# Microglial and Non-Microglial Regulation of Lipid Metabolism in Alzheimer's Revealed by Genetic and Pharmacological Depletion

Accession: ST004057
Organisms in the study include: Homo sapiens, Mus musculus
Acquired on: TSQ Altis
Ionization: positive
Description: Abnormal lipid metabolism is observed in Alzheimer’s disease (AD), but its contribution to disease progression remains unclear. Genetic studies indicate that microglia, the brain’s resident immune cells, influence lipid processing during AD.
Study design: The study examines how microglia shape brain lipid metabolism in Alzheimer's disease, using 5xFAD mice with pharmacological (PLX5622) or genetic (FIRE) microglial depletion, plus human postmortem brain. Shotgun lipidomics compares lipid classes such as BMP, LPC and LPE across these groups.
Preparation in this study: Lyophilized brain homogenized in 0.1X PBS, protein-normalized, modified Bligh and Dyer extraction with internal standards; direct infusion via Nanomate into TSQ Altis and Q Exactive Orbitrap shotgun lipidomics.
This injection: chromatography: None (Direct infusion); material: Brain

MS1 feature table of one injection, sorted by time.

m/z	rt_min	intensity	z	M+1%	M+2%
942.7	5.83	2.8e5	-	-	-
823.5	5.83	2.5e5	-	-	-
807.6	5.85	4.4e5	-	-	-
622.3	5.85	4.2e5	1	65	-
777.5	5.85	2.6e5	-	-	-
769.5	5.86	1.0e6	-	-	-
947.8	5.86	4.2e5	1	44	-
702.4	5.86	2.8e5	-	-	-
754.0	5.86	2.7e5	-	-	-
633.3	5.87	6.6e5	-	-	-
773.4	5.87	4.2e5	-	-	-
698.4	5.87	2.6e5	-	-	-
876.9	5.87	2.5e5	-	-	-
951.2	5.89	2.6e5	-	-	-
615.2	5.91	3.1e5	-	-	-
785.9	5.91	2.4e5	-	-	-
618.3	5.93	4.0e5	-	-	-
880.6	5.93	3.0e5	1	87	-
691.0	5.94	4.0e5	-	-	-
645.3	5.94	4.0e5	1	46	-
859.5	5.94	2.7e5	-	-	-
855.6	5.94	2.4e5	-	-	-
856.5	5.95	3.3e5	-	-	-
636.3	5.97	5.1e5	-	-	-
873.7	5.97	3.7e5	1	52	-
931.7	5.98	4.6e5	1	69	-
730.5	5.98	3.2e5	-	-	-
828.6	5.99	3.2e5	-	-	-
827.8	5.99	3.1e5	-	-	-
611.3	5.99	2.9e5	-	-	-
932.2	5.99	2.5e5	-	-	-
852.7	6.01	3.8e5	-	-	-
692.5	6.01	3.2e5	-	-	-
950.6	6.01	2.9e5	1	64	-
949.5	6.01	2.7e5	-	-	-
900.5	6.01	2.3e5	-	-	-
659.5	6.02	4.5e5	-	-	-
660.6	6.02	3.6e5	-	-	-
666.3	6.03	6.4e5	-	-	-
875.4	6.03	3.4e5	-	-	-
